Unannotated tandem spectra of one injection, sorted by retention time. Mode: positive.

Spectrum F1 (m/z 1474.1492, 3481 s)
- FAINT (0-5%): 773.2550, 1189.7988, 744.6237, 704.7041, 629.7163, 897.5817, 846.7432, 710.7781, 684.5742, 992.6978, 1101.0480, 714.8005
- MODERATE (5-20%): 770.6216, 630.7035, 631.6294, 1412.1842, 703.8453, 912.9310, 769.9393
- INTENSE (20-100%): 772.4628, 746.6997, 995.0588

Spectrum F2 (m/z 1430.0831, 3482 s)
- FAINT (0-5%): 710.6064, 462.3307, 684.6350
- MODERATE (5-20%): 339.2752, 364.2493, 587.6019, 561.5730
- INTENSE (20-100%): 728.5684, 702.5680, 950.7992, 390.2760

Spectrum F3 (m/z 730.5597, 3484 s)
- FAINT (0-5%): 730.5673, 712.5505, 293.3036, 292.2973, 266.2816, 95.0850
- MODERATE (5-20%): 391.2784, 390.2749, 392.2810
- INTENSE (20-100%): 340.2917, 184.0728, 341.2943, 339.2885

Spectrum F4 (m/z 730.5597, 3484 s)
- FAINT (0-5%): 561.5791, 183.9945, 711.7029
- MODERATE (5-20%): 339.2996, 341.2775
- INTENSE (20-100%): 391.3082, 392.3046, 390.2910, 712.6442, 340.2824

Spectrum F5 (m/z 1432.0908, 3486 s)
- MODERATE (5-20%): 340.2792, 587.5625, 588.6251, 562.7183, 365.3300, 950.9255, 589.6611, 561.7342, 392.3561
- INTENSE (20-100%): 729.6599, 728.6073, 703.6311, 704.6118, 730.6462, 390.2785, 952.8732, 563.6185, 702.5530, 951.9102, 391.2578, 339.2867, 364.3010

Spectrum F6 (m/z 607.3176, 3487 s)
- MODERATE (5-20%): 343.1145, 354.2075, 344.1080, 438.2032, 224.0240, 400.2047, 353.1936
- INTENSE (20-100%): 280.1125, 279.1267, 494.2571, 550.3456, 551.3299, 336.2023, 241.0202, 297.1230, 495.2569, 298.1144, 223.0288, 335.1949, 281.0818, 242.0397, 493.2691

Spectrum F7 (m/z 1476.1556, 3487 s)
- MODERATE (5-20%): 718.7755, 730.6043, 995.8499, 704.7530, 912.5973, 955.9517, 1417.1597, 756.8439, 768.6583, 706.6707, 603.5110, 1056.6832
- INTENSE (20-100%): 746.6525, 732.6356, 772.5989, 744.6808, 748.5553, 773.7306, 758.7798, 747.5573, 774.5775, 996.8448

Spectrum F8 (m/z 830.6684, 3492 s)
- FAINT (0-5%): 629.7014, 794.8793, 646.3876, 732.7017, 748.6741, 647.6053, 690.8380, 800.5394
- MODERATE (5-20%): 772.7203, 770.7467, 631.1211, 813.6923, 803.4060, 668.7261
- INTENSE (20-100%): 771.5916, 631.7884, 645.6936, 689.6999, 184.0473, 787.6177, 812.6807, 830.6641

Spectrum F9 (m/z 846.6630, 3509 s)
- FAINT (0-5%): 660.8055, 309.3090, 659.6161, 552.5081
- MODERATE (5-20%): 705.6769, 786.6528, 828.6889, 663.7674
- INTENSE (20-100%): 787.7026, 788.7344, 184.0047, 661.7369

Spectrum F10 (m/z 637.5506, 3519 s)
- FAINT (0-5%): 289.3138, 213.1151, 333.4119, 563.5750, 185.1073, 620.4634
- MODERATE (5-20%): 311.2701, 305.3369
- INTENSE (20-100%): 307.2818, 619.5657, 581.3732

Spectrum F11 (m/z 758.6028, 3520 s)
- FAINT (0-5%): 698.6214, 637.6678, 616.8757, 490.3383
- MODERATE (5-20%): 659.6666, 660.6833, 489.3234, 504.4399
- INTENSE (20-100%): 184.0219, 617.6768

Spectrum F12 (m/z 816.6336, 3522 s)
- FAINT (0-5%): 693.7398, 369.2665, 675.6185
- MODERATE (5-20%): 773.6448, 185.9825
- INTENSE (20-100%): 184.0273, 184.9975, 757.6265

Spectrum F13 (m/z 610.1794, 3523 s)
- FAINT (0-5%): 418.9943, 326.9647, 344.9757, 489.0548
- MODERATE (5-20%): 285.0091, 400.9834, 266.9984, 149.0446, 299.0608, 415.0357, 239.0945, 147.0654
- INTENSE (20-100%): 355.0689, 221.0839, 281.0505

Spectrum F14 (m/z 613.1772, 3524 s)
- INTENSE (20-100%): 357.0664, 221.0836, 149.0444, 287.0061, 358.0669, 356.0693, 285.0088, 286.0091, 266.9980, 223.0802, 222.0842, 403.9818, 267.9984, 268.9953, 283.0471, 282.0508, 281.0498, 402.9813, 355.0690, 147.0651, 288.0060, 301.0577

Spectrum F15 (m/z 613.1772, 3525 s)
- FAINT (0-5%): 373.1568, 579.2800, 221.0870, 283.1205, 374.1747, 596.1363, 595.1330, 281.1171, 282.1104, 223.1243, 372.1612, 222.1062, 269.1898, 371.1766
- MODERATE (5-20%): 580.2430
- INTENSE (20-100%): 357.1448, 358.1057, 356.1849, 355.1975

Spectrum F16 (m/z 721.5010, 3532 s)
- FAINT (0-5%): 705.6592, 580.7601, 575.5616, 598.6770, 186.0940, 364.4363
- MODERATE (5-20%): 663.5220, 581.7240, 597.6974, 704.1491
- INTENSE (20-100%): 184.0741, 185.0891

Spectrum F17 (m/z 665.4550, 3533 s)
- FAINT (0-5%): 439.2019, 551.3260, 608.3921
- MODERATE (5-20%): 440.2054, 609.3963, 441.2086, 495.2645
- INTENSE (20-100%): 497.2705, 496.2676, 553.3335, 552.3301

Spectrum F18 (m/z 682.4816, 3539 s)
- FAINT (0-5%): 626.4811, 397.3597, 558.6238, 525.4919, 618.8273, 637.6716, 537.8657, 357.4068, 223.0989, 372.4186, 341.3710, 666.0430, 293.3479
- MODERATE (5-20%): 664.0797, 311.3523, 562.8423, 584.5774, 283.3427, 441.1832, 297.3409, 674.0880
- INTENSE (20-100%): 665.4028

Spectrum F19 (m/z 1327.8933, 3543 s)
- FAINT (0-5%): 440.2407, 383.1002, 327.1185
- MODERATE (5-20%): 551.3555, 609.5330, 553.3386, 497.2828, 439.3305
- INTENSE (20-100%): 664.4941, 663.5053, 665.5074, 608.4338, 496.2934, 495.2730, 552.3360, 607.3972

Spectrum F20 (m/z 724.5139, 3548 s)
- FAINT (0-5%): 578.6617, 663.5697, 665.5471, 664.6219, 184.0612, 601.6359, 459.3076, 561.6626, 266.2900, 625.5858, 441.3333, 709.4475
- MODERATE (5-20%): 706.5776, 577.6515, 386.3445, 583.6570
- INTENSE (20-100%): 364.2328, 681.5188, 600.6140, 361.2598, 599.5508

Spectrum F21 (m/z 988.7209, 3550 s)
- MODERATE (5-20%): 826.7411, 971.8146, 891.7150, 970.1053, 832.0280, 929.8803, 646.7520, 835.0075, 352.1991, 827.6873, 808.8248, 741.8828, 710.0131, 664.5237, 818.6130, 918.9340, 870.9987, 575.4908, 761.8910
- INTENSE (20-100%): 970.8750, 810.6482, 928.8525

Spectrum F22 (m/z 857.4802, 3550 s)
- FAINT (0-5%): 185.0763, 770.4686
- INTENSE (20-100%): 195.0356, 184.0727, 116.9675

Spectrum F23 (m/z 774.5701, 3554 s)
- FAINT (0-5%): 650.6364, 605.6104, 414.2676, 186.0108, 651.6588
- MODERATE (5-20%): 184.9786, 632.6959, 631.6321
- INTENSE (20-100%): 183.9872, 633.6529, 731.5709

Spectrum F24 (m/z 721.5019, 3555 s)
- FAINT (0-5%): 597.7436, 686.0871, 663.9305, 579.7983
- MODERATE (5-20%): 185.0087, 703.7491
- INTENSE (20-100%): 184.0218, 580.7424

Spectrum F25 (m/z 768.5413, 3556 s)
- FAINT (0-5%): 250.2523, 341.3039, 145.9974, 265.2519, 443.2521, 645.5406, 461.2618, 95.0850, 670.4722
- MODERATE (5-20%): 146.9814, 563.5377, 441.2365, 585.5212, 628.5349, 606.5508
- INTENSE (20-100%): 627.5302, 164.0079, 605.5487, 120.9657, 184.0728, 709.5118, 725.5066

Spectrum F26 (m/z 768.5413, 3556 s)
- FAINT (0-5%): 163.9662, 605.7174, 184.0342, 408.4224, 613.6772, 606.8071, 750.7565
- MODERATE (5-20%): 407.4206, 645.7022, 708.7905, 406.4011, 588.7953
- INTENSE (20-100%): 725.6294, 627.6999, 709.6646

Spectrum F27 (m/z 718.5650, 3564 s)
- FAINT (0-5%): 325.3132, 478.4072, 327.3583, 354.3350, 353.3420
- MODERATE (5-20%): 339.3428, 394.3342, 699.6673, 341.3524, 365.3107, 364.3168, 326.3101, 366.3101
- INTENSE (20-100%): 379.3338, 378.3438, 577.6101, 184.0087, 380.3189, 393.3571, 700.6625, 340.3383, 392.3357

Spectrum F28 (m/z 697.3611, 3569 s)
- FAINT (0-5%): 678.5502
- MODERATE (5-20%): 305.3599
- INTENSE (20-100%): 323.3396, 680.3099, 340.0441

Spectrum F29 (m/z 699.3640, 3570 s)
- FAINT (0-5%): 679.5359, 209.1978
- MODERATE (5-20%): 680.7760, 305.3346, 341.0979
- INTENSE (20-100%): 323.3250, 682.4583, 324.3753, 325.3716, 681.7686, 342.0899, 340.0780

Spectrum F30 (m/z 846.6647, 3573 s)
- FAINT (0-5%): 828.8610, 660.7901, 704.7949, 659.7476, 663.8581, 802.6787, 745.6338
- MODERATE (5-20%): 803.6468, 788.7393, 183.9819, 786.6272
- INTENSE (20-100%): 661.7192, 705.7202, 787.6899

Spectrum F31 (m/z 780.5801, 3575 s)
- FAINT (0-5%): 364.3239, 360.2991, 359.3234, 497.3568
- MODERATE (5-20%): 389.3841, 421.3663, 761.7598, 420.3811, 363.3380, 422.3577, 391.4352, 736.6411
- INTENSE (20-100%): 639.6605, 393.3566, 392.3853, 418.3755, 394.3423, 762.6921, 388.3525, 721.5809, 387.3559, 390.3347

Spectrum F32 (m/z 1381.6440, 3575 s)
- MODERATE (5-20%): 1345.8881, 1015.8341, 816.6429, 1170.0891, 1209.8783, 1322.8716, 1179.0555, 788.6097, 811.7620, 485.5368, 884.1014, 1258.2808, 1097.7773, 766.7023, 813.7517, 546.5123
- INTENSE (20-100%): 814.7195, 1364.2333, 815.8888, 1178.0848, 1363.1965, 1332.0963

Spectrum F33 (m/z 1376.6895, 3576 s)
- INTENSE (20-100%): 768.9126, 810.7620, 1012.9167, 1358.2003, 1360.1420, 839.6967, 881.7205, 808.6851, 1316.0754, 1359.1206, 851.0525, 852.0255, 1341.1599, 1293.2699, 813.0219, 1162.8114, 311.1901, 1050.7620, 969.0442, 751.7286, 1254.0226, 838.6719

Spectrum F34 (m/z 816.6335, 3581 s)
- FAINT (0-5%): 631.6746, 369.2271, 798.5952
- MODERATE (5-20%): 757.6304, 185.9884, 773.6068, 693.6364
- INTENSE (20-100%): 184.0001, 184.9855

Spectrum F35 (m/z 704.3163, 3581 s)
- FAINT (0-5%): 398.4326, 676.6404, 196.8501, 393.4378, 514.4766, 230.2502, 378.8953, 148.0585, 208.1644
- MODERATE (5-20%): 184.0729
- INTENSE (20-100%): 704.3218

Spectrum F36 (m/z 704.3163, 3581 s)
- FAINT (0-5%): 569.4875, 643.7918, 562.6091, 687.8171
- MODERATE (5-20%): 392.4134, 644.7930, 185.0931, 393.3994, 378.3992, 605.7114, 311.3432
- INTENSE (20-100%): 365.3216, 563.7137, 184.0749, 364.3338, 686.7816, 366.3716, 685.7908, 340.3171, 339.3665, 341.3246

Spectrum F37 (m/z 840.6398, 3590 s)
- FAINT (0-5%): 780.6205, 782.6431, 742.6605, 717.5833, 184.9686, 528.3571, 822.6877
- MODERATE (5-20%): 781.6225, 753.6486, 633.6639, 207.8807
- INTENSE (20-100%): 183.9594, 655.6106

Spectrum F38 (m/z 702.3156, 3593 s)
- FAINT (0-5%): 392.3172, 390.3242, 266.3003
- MODERATE (5-20%): 684.6874
- INTENSE (20-100%): 364.3044, 339.3436

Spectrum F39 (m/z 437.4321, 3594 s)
- FAINT (0-5%): 345.4194, 365.4411, 347.4232
- MODERATE (5-20%): 363.4327
- INTENSE (20-100%): 383.4510

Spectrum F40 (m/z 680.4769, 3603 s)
- FAINT (0-5%): 568.5576, 617.7607, 619.8113, 606.5762, 451.5393, 486.1367, 648.4197, 536.4008, 630.8214, 603.5576, 487.2047, 515.4757
- MODERATE (5-20%): 622.7579, 620.6710, 535.6813, 567.5508, 638.3038, 565.7544, 645.7524
- INTENSE (20-100%): 662.6272, 624.4567, 663.7101

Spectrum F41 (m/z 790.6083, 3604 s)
- FAINT (0-5%): 605.6052, 668.6532, 184.9687, 749.5739, 185.9983, 748.6030, 694.5630, 308.3271
- MODERATE (5-20%): 774.6047, 651.6009, 183.9981, 733.5866, 606.6708, 361.2820
- INTENSE (20-100%): 406.3281, 432.3426, 607.6338, 387.3104

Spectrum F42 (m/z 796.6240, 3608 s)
- FAINT (0-5%): 753.6453, 735.9044
- MODERATE (5-20%): 737.6388, 654.7745, 752.6491
- INTENSE (20-100%): 655.6974, 184.0131, 736.6760

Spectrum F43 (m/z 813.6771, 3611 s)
- FAINT (0-5%): 627.6439, 725.7460, 714.7399, 752.6464, 605.7291, 185.0654
- MODERATE (5-20%): 754.6472, 207.9520, 715.6415, 771.6921, 606.6752, 795.7738, 726.6335, 629.7422, 755.7050
- INTENSE (20-100%): 184.0144, 628.6373, 753.6364

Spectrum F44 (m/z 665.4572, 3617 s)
- MODERATE (5-20%): 497.2688, 496.2678, 311.2933, 309.2776, 551.3255
- INTENSE (20-100%): 553.3328, 609.3954, 552.3293, 608.3916

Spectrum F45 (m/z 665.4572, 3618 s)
- FAINT (0-5%): 610.1285
- MODERATE (5-20%): 553.4962, 607.7531, 552.4855
- INTENSE (20-100%): 609.5168, 608.6456

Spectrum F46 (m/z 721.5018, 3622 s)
- FAINT (0-5%): 186.0548, 623.8596, 597.6208, 679.6512, 581.6613, 566.8052, 662.6666, 601.6819, 664.7582
- MODERATE (5-20%): 364.3391, 705.5922, 704.7769, 703.7719, 663.5331, 359.3683, 565.6605, 598.6697
- INTENSE (20-100%): 183.9834, 184.9677

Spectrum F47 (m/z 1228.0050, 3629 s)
- MODERATE (5-20%): 931.5392, 1167.8207, 444.9186, 628.6947, 1016.1726, 761.2874, 572.7634, 970.0013, 1185.1912, 1087.1185, 761.9246, 494.2763, 624.3561, 1211.0443, 816.8038, 923.5122, 776.7433, 1208.2214, 565.7554, 1031.6765
- INTENSE (20-100%): 760.6486, 1210.1544

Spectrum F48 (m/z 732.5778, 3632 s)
- FAINT (0-5%): 419.3599, 266.3015, 267.3038, 391.3985, 715.3336, 420.3410
- MODERATE (5-20%): 340.3359, 367.3694, 184.0385, 339.3515, 341.3437, 713.8237, 591.6833
- INTENSE (20-100%): 365.3188, 393.3483, 364.3245, 366.3010, 392.3596, 714.6898, 394.3267, 368.3672, 369.3702

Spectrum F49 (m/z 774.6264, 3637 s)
- FAINT (0-5%): 504.3943, 185.9546, 731.6158
- MODERATE (5-20%): 184.9550, 505.4055
- INTENSE (20-100%): 184.0046, 774.6148

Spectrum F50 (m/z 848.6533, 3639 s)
- FAINT (0-5%): 124.9996, 185.0768
- INTENSE (20-100%): 848.6552, 184.0729

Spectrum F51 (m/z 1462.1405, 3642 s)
- MODERATE (5-20%): 982.9690, 1445.1124, 565.6724, 590.8015, 955.1094, 794.9119, 1424.8813, 713.8866, 591.6618, 340.3521, 714.6530, 795.8226, 690.8382, 733.2627, 566.6926
- INTENSE (20-100%): 731.6727, 732.6364, 730.5879, 392.3553, 1444.3560, 982.1160, 981.0652

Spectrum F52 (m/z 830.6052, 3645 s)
- FAINT (0-5%): 183.9631, 689.6140
- MODERATE (5-20%): 812.7080
- INTENSE (20-100%): 446.3952, 385.3038

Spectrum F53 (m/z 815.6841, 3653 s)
- MODERATE (5-20%): 185.9845
- INTENSE (20-100%): 184.0027, 184.9871, 797.7936

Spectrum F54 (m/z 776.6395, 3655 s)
- FAINT (0-5%): 185.9471
- MODERATE (5-20%): 184.9426, 776.6489
- INTENSE (20-100%): 184.0070, 652.6737

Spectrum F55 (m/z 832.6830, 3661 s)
- FAINT (0-5%): 444.4180, 386.3683, 823.5541, 630.7936, 774.6921, 803.7402, 387.3110, 605.7658, 385.3080
- MODERATE (5-20%): 447.3600, 773.6251, 633.6152, 814.7844, 418.3210, 789.5402, 448.4612, 446.3677, 647.6552, 183.9740, 803.1077, 415.3165
- INTENSE (20-100%): 691.6712

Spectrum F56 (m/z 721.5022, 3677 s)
- FAINT (0-5%): 704.7634, 566.7147, 702.7358, 597.7059, 661.7650, 579.8500, 537.5803
- MODERATE (5-20%): 184.9979, 580.6941, 703.7632
- INTENSE (20-100%): 184.0038

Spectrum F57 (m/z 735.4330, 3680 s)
- FAINT (0-5%): 716.9427, 495.3762, 185.0290, 591.6968, 371.1158
- MODERATE (5-20%): 611.6321, 637.6724, 717.8533, 589.6494, 615.7383, 592.7396
- INTENSE (20-100%): 379.4087, 184.0244, 361.4033, 718.5215, 322.0264, 594.6964, 593.7082

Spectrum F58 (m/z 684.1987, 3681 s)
- MODERATE (5-20%): 285.0099, 400.9846, 356.0707, 207.0324, 147.0658, 266.9992, 360.0290, 239.0952, 299.0617, 430.0895, 223.0642, 222.0853, 475.0035
- INTENSE (20-100%): 341.0179, 359.0286, 355.0701, 221.0846, 149.0450, 225.0429, 342.0184, 429.0887, 281.0514

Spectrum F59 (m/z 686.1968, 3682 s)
- MODERATE (5-20%): 402.9811, 147.0653, 430.0876, 207.0316, 222.0848, 285.0091
- INTENSE (20-100%): 343.0146, 341.0166, 221.0838, 357.0666, 342.0172, 361.0250, 359.0273, 355.0686, 431.0852, 149.0444, 356.0695, 225.0422, 360.0280, 429.0874, 223.0789, 281.0505

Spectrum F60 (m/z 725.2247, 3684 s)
- FAINT (0-5%): 579.6650, 667.5291, 664.7134, 294.1988, 351.4271, 561.6319
- MODERATE (5-20%): 600.6232, 601.6495, 706.6944, 708.6133, 665.7738, 386.3574, 626.6342
- INTENSE (20-100%): 364.2573, 365.2909, 666.6752, 681.6494, 707.6513, 361.3591, 682.6415, 627.7215, 362.3232

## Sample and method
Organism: Homo sapiens
MS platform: LTQ Orbitrap Velos
Material: Calu-3 2B4 cells
Method: lipidomics, positive mode
Time: 7 hours
Treatment: MERS-CoV delta16 mutant infection
Project: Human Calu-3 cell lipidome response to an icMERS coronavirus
